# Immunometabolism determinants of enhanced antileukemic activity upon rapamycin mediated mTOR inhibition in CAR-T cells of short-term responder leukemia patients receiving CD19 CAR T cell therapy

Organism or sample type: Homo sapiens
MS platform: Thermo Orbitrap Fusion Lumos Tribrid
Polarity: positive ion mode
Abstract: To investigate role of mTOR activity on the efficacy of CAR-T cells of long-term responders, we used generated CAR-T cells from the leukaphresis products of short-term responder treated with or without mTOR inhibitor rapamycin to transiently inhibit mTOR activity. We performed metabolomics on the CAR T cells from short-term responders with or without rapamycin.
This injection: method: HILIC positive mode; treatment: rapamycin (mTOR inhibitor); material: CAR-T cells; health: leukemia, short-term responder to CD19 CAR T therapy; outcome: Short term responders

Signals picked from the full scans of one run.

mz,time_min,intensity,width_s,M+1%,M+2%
704.5777,7.23,1.3e6,39,-,-
86.0964,7.23,1.1e6,10,-,-
701.5591,7.23,1.7e5,21,-,-
388.2541,7.23,1.4e5,59,-,-
183.0616,7.23,1.3e5,31,-,-
129.1022,7.25,5.7e5,4,-,-
103.9553,7.25,4.4e5,11,-,-
137.0985,7.25,1.3e5,23,-,-
689.5591,7.25,1.2e5,15,66,-
88.0757,7.26,5.3e5,8,-,-
443.3052,7.26,1.4e5,23,-,-
102.1235,7.27,1.2e5,5,-,-
97.0760,7.28,3.7e5,18,-,-
105.0658,7.29,1.1e6,8,-,-
86.0600,7.29,4.4e5,11,-,-
208.9907,7.29,2.1e5,29,-,-
721.5063,7.30,6.3e5,95,-,-
203.9955,7.30,2.5e5,37,-,-
333.3347,7.30,1.1e5,52,-,-
537.8788,7.31,1.1e5,27,-,-
124.0869,7.32,1.0e6,6,-,-
81.0447,7.32,7.2e5,8,-,-
95.0604,7.33,3.6e5,15,-,-
119.1260,7.34,6.3e5,17,-,-
117.1135,7.34,2.4e5,12,-,-
81.0447,7.35,7.2e5,3,-,-
304.3001,7.35,1.2e5,103,-,-
199.9989,7.36,1.9e5,41,-,-
163.9684,7.37,5.8e5,32,-,-
256.3000,7.38,4.9e5,94,-,-
182.0318,7.38,1.7e5,48,-,-
158.0125,7.39,3.4e5,77,-,-
86.0964,7.40,1.5e6,48,-,-
125.1073,7.40,1.3e6,6,-,-
204.9949,7.40,5.4e5,29,-,-
92.0369,7.40,3.9e5,12,-,-
162.9689,7.40,3.3e5,41,-,-
202.9942,7.40,3.1e5,38,-,-
196.0039,7.40,1.2e5,30,-,-
157.9746,7.41,6.5e5,39,-,-
165.0509,7.41,5.3e5,48,-,-
165.9653,7.41,3.4e5,29,-,-
187.2250,7.41,3.1e5,42,-,-
206.9919,7.41,2.9e5,30,-,-
167.9641,7.41,2.6e5,25,-,-
164.9671,7.41,1.7e5,31,-,-
180.1092,7.41,1.3e5,42,-,-
155.9743,7.41,1.3e5,22,-,-
284.3314,7.41,1.2e5,6,-,-
141.9834,7.42,3.3e5,37,-,-
159.9700,7.42,3.2e5,23,-,-
175.0012,7.42,2.7e5,52,-,-
175.9853,7.42,1.9e5,30,-,-
203.9712,7.42,1.9e5,29,-,-
457.3044,7.42,1.6e5,25,-,-
429.2896,7.42,1.2e5,29,-,-
214.9876,7.43,4.4e5,38,-,-
240.0469,7.43,1.6e5,28,-,-
81.0447,7.44,7.8e5,5,-,-
201.9757,7.44,5.3e5,33,-,-
524.3708,7.44,3.9e5,58,-,-
138.0914,7.44,2.3e5,29,-,-
139.9879,7.45,8.9e5,37,-,-
154.9774,7.46,1.4e5,42,-,-
238.0487,7.47,3.0e5,32,-,-
481.3998,7.48,2.6e5,24,-,-
176.9966,7.48,1.4e5,36,-,-
199.0390,7.48,1.1e5,34,-,-
122.0964,7.50,8.2e5,3,-,-
124.0869,7.50,8.1e5,4,-,-
241.2038,7.50,6.1e5,23,-,-
139.1230,7.51,5.3e5,7,-,-
175.0287,7.51,1.9e5,28,-,-
197.0332,7.51,1.7e5,32,-,-
102.1316,7.51,1.5e5,12,-,-
81.0447,7.52,8.2e5,5,-,-
237.0474,7.52,1.7e5,29,-,-
216.0278,7.53,6.3e5,51,-,-
184.0030,7.53,5.4e5,42,-,-
722.5095,7.53,3.4e5,93,-,-
241.7055,7.53,2.4e5,24,-,-
154.0050,7.53,1.5e5,49,-,-
122.0964,7.54,7.4e5,4,-,-
173.0332,7.54,4.6e5,31,-,-
214.0597,7.55,2.3e5,28,-,-
525.3744,7.55,1.2e5,45,-,-
218.0233,7.56,2.7e5,52,-,-
291.1077,7.56,2.3e5,30,-,-
204.0196,7.56,1.6e5,40,-,-
235.0499,7.58,1.1e6,31,-,-
139.1230,7.58,5.0e5,3,-,-
759.5640,7.58,2.8e5,9,-,-
156.0066,7.58,2.8e5,32,-,-
158.0021,7.58,1.3e5,27,-,-
117.1135,7.59,2.9e5,63,-,-
81.0447,7.60,8.0e5,18,-,-
95.0604,7.60,4.0e5,13,-,-
157.1699,7.60,3.0e5,43,-,-
200.0230,7.60,3.0e5,86,-,-
504.0409,7.60,1.6e5,51,-,-
103.1311,7.65,6.7e5,8,-,-
139.1230,7.67,5.1e5,20,-,-
522.3551,7.67,1.4e5,24,-,-
124.0869,7.70,6.7e5,10,-,-
261.0779,7.71,1.8e5,63,-,-
487.0142,7.71,1.5e5,39,-,-
234.0579,7.73,1.7e5,31,-,-
95.0604,7.76,3.4e5,5,-,-
125.1073,7.77,9.1e5,5,-,-
277.1911,7.80,3.6e5,61,-,-
146.1652,7.80,1.7e5,50,-,-
817.7081,7.82,1.6e5,9,25,-
130.1590,7.83,1.5e6,4,-,-
162.0087,7.83,1.2e6,76,6,44
124.0869,7.86,5.6e5,4,-,-
120.0807,7.86,2.9e5,4,16,-
125.1073,7.88,8.0e5,5,-,-
400.3422,7.88,1.2e5,4,37,-
130.1590,7.89,1.3e6,11,-,-
122.0964,7.89,4.0e5,43,-,-
81.0447,7.90,8.2e5,12,-,-
75.0997,7.90,3.1e5,6,-,-
120.0807,7.91,3.2e5,16,-,-
103.1310,7.92,2.9e5,4,-,-
95.0603,7.93,4.1e5,11,-,-
124.0869,7.94,5.2e5,4,-,-
125.1073,7.96,8.1e5,5,-,-
530.2877,7.96,2.8e5,5,32,-
733.6209,7.96,2.2e5,6,49,-
426.3194,7.96,1.2e5,6,54,-
811.6679,7.97,7.5e5,4,48,-
835.6664,7.97,1.3e5,5,49,-
799.6681,7.98,3.9e5,4,47,-
801.6819,7.98,1.7e5,5,-,-
871.7364,7.98,1.1e5,4,86,-
787.6677,7.99,9.1e5,5,42,12
785.6523,7.99,4.9e5,4,52,-
196.1808,7.99,1.3e5,28,-,-
101.1073,8.00,3.5e5,9,-,-
862.6239,8.00,2.9e5,4,64,-
264.1014,8.00,2.2e5,19,-,-
124.0869,8.01,5.3e5,7,-,-
94.1356,8.01,4.9e5,16,-,-
759.6366,8.01,3.9e5,4,45,-
520.5088,8.01,2.1e5,5,44,-
139.1230,8.02,4.0e5,21,-,-
677.5591,8.02,2.3e5,4,47,-
731.6057,8.04,1.4e6,3,47,-
729.5899,8.04,2.8e5,4,55,-
717.5901,8.05,7.6e5,4,52,-
94.1356,8.06,7.7e5,3,-,-
125.1073,8.06,7.4e5,4,-,-
371.3269,8.06,1.1e5,10,-,-
146.9804,8.07,1.5e6,25,-,-
184.0734,8.07,1.4e6,4,6,-
78.1747,8.07,9.2e5,3,-,-
761.6274,8.07,8.2e5,4,46,-
725.5562,8.07,5.6e5,5,57,-
78.1762,8.07,4.1e5,3,-,-
78.2862,8.07,3.8e5,3,-,-
98.9841,8.07,1.9e5,5,-,-
343.2955,8.07,1.8e5,18,-,-
78.2877,8.07,1.6e5,4,-,-
436.3550,8.07,1.4e5,3,-,-
124.9998,8.07,1.4e5,3,-,-
240.2323,8.07,1.1e5,18,-,-
689.5590,8.08,9.7e5,4,47,11
371.2644,8.08,2.8e5,3,29,-
473.2645,8.08,2.1e5,72,-,-
508.3757,8.08,1.7e5,4,-,-
434.3393,8.09,1.2e5,3,-,-
675.5432,8.10,1.4e6,4,42,-
81.0447,8.10,7.5e5,7,-,-
101.1073,8.10,4.1e5,6,-,-
123.0804,8.11,1.4e5,13,-,-
83.0603,8.13,1.5e6,2,-,-
125.1073,8.14,6.9e5,6,-,-
480.3446,8.14,1.1e5,8,-,-
95.0603,8.15,3.7e5,8,-,-
157.1335,8.15,1.3e5,40,-,-
124.0869,8.18,5.2e5,7,-,-
101.1073,8.19,3.9e5,2,-,-
235.2381,8.19,2.0e5,11,-,-
494.3603,8.19,1.8e5,5,20,-
238.0977,8.19,1.3e5,28,-,-
86.0964,8.20,1.2e6,20,-,-
81.0447,8.20,6.9e5,4,7,-
100.1121,8.20,2.9e5,107,-,-
115.1230,8.23,3.0e5,49,-,-
75.0997,8.23,2.9e5,14,-,-
124.0869,8.24,5.3e5,4,-,-
101.1073,8.24,4.3e5,5,-,-
299.0104,8.25,3.9e5,49,-,-
180.0387,8.25,2.1e5,47,-,-
95.0603,8.26,3.5e5,4,-,-
243.1123,8.27,3.2e5,10,-,-
301.0085,8.27,3.1e5,57,-,-
544.3392,8.28,1.6e5,4,34,-
546.3533,8.28,1.5e5,4,-,-
522.3551,8.30,6.9e5,4,33,-
95.0603,8.31,3.4e5,8,-,-
510.3550,8.31,1.5e5,4,23,-
101.1073,8.33,3.8e5,4,-,-
182.1652,8.33,3.3e5,16,13,-
92.0369,8.33,3.1e5,19,-,-
234.1966,8.34,1.5e5,35,-,-
139.1229,8.35,2.9e5,4,-,-
300.2781,8.35,1.5e5,4,37,-
81.0447,8.36,7.1e5,14,-,-
247.1667,8.36,4.1e5,33,-,-
241.2038,8.37,5.5e5,14,31,-
481.3999,8.37,3.6e5,13,47,13
502.2927,8.37,2.2e5,5,38,24
494.3238,8.37,1.2e5,5,-,-
482.3606,8.38,1.9e5,4,26,-
322.1544,8.39,1.3e5,9,-,-
130.1590,8.40,5.2e5,4,-,-
152.0473,8.40,1.5e5,33,-,-
124.0869,8.42,4.9e5,10,-,-
267.9680,8.42,2.7e5,26,-,-
269.9662,8.42,2.2e5,27,-,-
236.1759,8.42,1.5e5,7,-,-
86.0964,8.45,4.7e5,2,-,-
95.0603,8.45,3.2e5,4,-,-
392.2464,8.45,1.6e5,30,-,-
158.1539,8.46,1.5e6,6,9,-
125.1073,8.46,6.0e5,14,-,-
130.1590,8.48,4.9e5,5,-,-
651.5345,8.48,1.6e5,5,36,-
836.5425,8.49,3.8e5,4,46,-
838.5575,8.49,3.1e5,5,52,-
653.5501,8.49,3.0e5,5,43,-
655.5653,8.49,2.7e5,5,42,-
482.3239,8.49,1.7e5,4,-,-
625.5191,8.50,5.2e5,5,43,-
341.3050,8.50,2.1e5,5,-,-
840.5723,8.50,2.1e5,6,55,-
613.5186,8.50,1.3e5,5,34,-
887.5633,8.51,5.5e5,5,64,27
812.5424,8.51,2.1e5,8,49,-
104.1112,8.51,1.1e6,3,-,-
104.1040,8.51,7.6e5,5,-,-
170.1288,8.51,5.1e5,5,-,-
814.5582,8.51,4.1e5,5,50,-
778.5590,8.51,2.0e5,5,43,-
101.0709,8.51,1.9e5,60,-,-
73.0760,8.52,3.6e5,5,-,-
95.0603,8.52,3.4e5,7,-,-
74.0981,8.52,2.0e5,5,-,-
74.0984,8.52,1.8e5,2,-,-
83.0603,8.53,1.4e6,5,-,-
327.1414,8.53,1.4e6,4,13,-
81.0447,8.53,7.1e5,6,-,-
599.5038,8.53,2.5e5,5,47,-
788.5434,8.53,2.2e5,6,54,-
267.2068,8.53,2.1e5,10,26,-
631.5612,8.53,1.5e5,5,-,-
146.9803,8.54,1.3e6,6,-,-
605.5505,8.54,1.0e6,5,39,8
603.5349,8.54,4.1e5,5,44,-
265.1773,8.54,3.0e5,11,-,-
106.0862,8.54,2.7e5,10,-,-
111.0916,8.54,2.1e5,8,-,-
125.1073,8.55,8.0e5,4,-,-
291.0702,8.55,5.7e5,3,13,-
86.0964,8.55,3.5e5,6,-,-
139.1230,8.55,3.1e5,14,-,-
307.0440,8.55,1.5e5,3,-,-
87.0917,8.55,1.3e5,46,-,-
225.1600,8.55,1.1e5,8,-,-
124.0869,8.56,7.6e5,7,-,-
117.1135,8.56,4.2e5,3,-,-
156.9840,8.56,3.9e5,3,-,-
377.1455,8.56,2.4e5,3,-,-
251.0698,8.56,2.3e5,11,-,-
153.0903,8.56,2.0e5,2,-,-
337.1430,8.56,1.9e5,18,-,-
129.1022,8.57,7.5e5,4,6,-
85.0760,8.57,3.9e5,2,-,-
118.0863,8.57,1.9e5,26,-,-
577.5189,8.57,1.9e5,4,51,-
158.9810,8.57,1.2e5,4,-,-
762.5273,8.57,1.1e5,5,49,-
105.1106,8.58,2.7e5,3,-,-
85.0760,8.59,5.2e5,3,-,-
81.0447,8.61,6.3e5,4,-,-
122.0964,8.61,2.4e5,3,-,-
115.0866,8.61,1.1e5,5,-,-
95.0603,8.62,2.9e5,12,-,-
122.0964,8.64,2.6e5,5,-,-
120.9821,8.65,1.4e5,4,-,-
124.0869,8.69,3.5e5,3,-,-
106.0862,8.69,2.1e5,3,-,-
122.9803,8.69,1.2e5,5,-,-
125.1073,8.71,2.9e5,5,-,-
552.0602,8.73,3.4e5,12,-,-
365.5502,8.73,1.7e5,12,-,-
289.0413,8.73,1.5e5,11,-,-
445.0552,8.73,1.3e5,12,-,-
605.0633,8.73,1.2e5,10,58,97
366.5488,8.73,1.2e5,14,-,-
418.5537,8.73,1.1e5,14,-,-
177.0436,8.74,1.2e6,10,-,-
181.0376,8.74,4.1e5,10,-,-
106.0862,8.74,3.8e5,3,-,-
393.0506,8.74,1.9e5,9,-,-
499.0568,8.74,1.8e5,9,-,-
391.0535,8.74,1.7e5,12,-,-
501.0538,8.74,1.5e5,9,-,-
311.5488,8.74,1.2e5,6,-,-
717.0605,8.75,1.2e6,9,6,40
179.0406,8.75,1.1e6,11,-,-
709.0724,8.75,1.1e6,9,9,-
285.0472,8.75,7.0e5,11,-,-
283.0501,8.75,4.5e5,10,-,-
336.0533,8.75,3.1e5,11,-,-
554.0569,8.75,2.8e5,11,-,-
707.0756,8.75,2.4e5,11,-,-
444.0566,8.75,2.1e5,11,-,-
497.0598,8.75,1.5e5,11,-,-
721.0547,8.75,1.5e5,9,-,-
550.0632,8.75,1.4e5,13,-,-
364.5517,8.75,1.2e5,13,-,-
660.0635,8.75,1.2e5,10,-,-
338.0504,8.76,7.5e5,11,-,-
340.0472,8.76,5.8e5,12,-,-
287.0443,8.76,4.7e5,9,-,-
553.0587,8.76,3.4e5,11,-,-
551.0616,8.76,2.3e5,15,-,-
342.0443,8.76,2.3e5,9,-,-
339.0486,8.76,2.2e5,11,-,-
419.5523,8.76,1.6e5,9,-,-
337.0518,8.76,1.3e5,14,-,-
658.0666,8.76,1.1e5,8,-,-
144.9874,8.77,3.4e5,8,-,-
446.0537,8.77,2.6e5,11,40,55
555.0554,8.77,1.8e5,10,-,-
145.9854,8.79,1.3e6,18,2,45
130.1590,8.79,2.4e5,10,-,-
121.9661,8.80,9.5e5,8,-,-
106.0862,8.80,8.7e5,3,6,-
123.9643,8.80,4.3e5,9,-,-
97.0760,8.80,1.6e5,9,-,-
103.9553,8.81,8.9e5,18,2,45
120.9821,8.81,6.0e5,8,-,-
122.9803,8.82,2.7e5,17,-,-
95.0603,8.82,2.5e5,2,-,-
145.9791,8.82,2.1e5,18,-,-
166.0862,8.82,1.6e5,5,-,-
122.0964,8.83,2.7e5,74,-,-
88.0756,8.83,1.9e5,5,-,-
166.0975,8.83,1.4e5,7,-,-
158.1539,8.84,1.2e6,5,12,-
106.0862,8.84,1.2e6,4,5,4
124.0869,8.84,8.7e5,14,10,-
125.1073,8.84,8.6e5,7,7,-
152.0706,8.84,7.5e5,5,8,-
170.1288,8.84,6.3e5,5,12,-
111.0553,8.84,5.1e5,4,-,-
156.1131,8.84,2.9e5,5,-,-
97.0760,8.84,2.7e5,23,-,-
101.0709,8.84,2.5e5,4,-,-
92.0369,8.84,2.3e5,8,-,-
211.1441,8.84,2.1e5,5,-,-
73.0760,8.84,2.0e5,6,-,-
111.0917,8.84,1.8e5,24,-,-
149.1072,8.84,1.7e5,4,-,-
120.1019,8.84,1.6e5,6,-,-
196.1445,8.84,1.5e5,7,-,-
144.1133,8.84,1.4e5,5,-,-
168.1131,8.85,1.2e6,10,8,3
129.1022,8.85,5.0e5,8,8,-
130.1590,8.85,4.1e5,13,-,-
247.1667,8.85,3.1e5,11,-,-
139.1230,8.85,3.1e5,33,13,-
105.0658,8.85,2.2e5,5,-,-
89.0345,8.85,2.2e5,7,-,-
663.4532,8.85,1.9e5,49,-,-
87.0553,8.85,1.8e5,5,-,-
239.1491,8.85,1.6e5,50,-,-
138.0914,8.85,1.6e5,27,-,-
664.4568,8.85,1.4e5,5,-,-
154.0863,8.85,1.3e5,5,-,-
123.0804,8.85,1.3e5,5,-,-
180.1020,8.85,1.2e5,14,-,-
113.0458,8.85,1.2e5,7,-,-
144.9767,8.86,1.4e5,5,-,-
81.0447,8.87,5.9e5,12,-,-
117.1134,8.89,6.0e5,2,-,-
117.1135,8.93,7.7e5,4,7,-
106.0862,8.93,3.6e5,3,-,-
156.9840,8.94,4.5e5,19,6,35
100.1120,8.97,3.8e5,3,-,-
134.1175,8.99,1.3e5,5,-,-
235.2381,9.00,9.1e5,5,14,-
117.1135,9.00,8.6e5,6,16,9
121.9661,9.01,5.3e5,4,-,-
89.0345,9.01,4.4e5,9,-,-
261.0779,9.01,1.7e5,58,-,-
251.0697,9.02,2.2e5,16,-,-
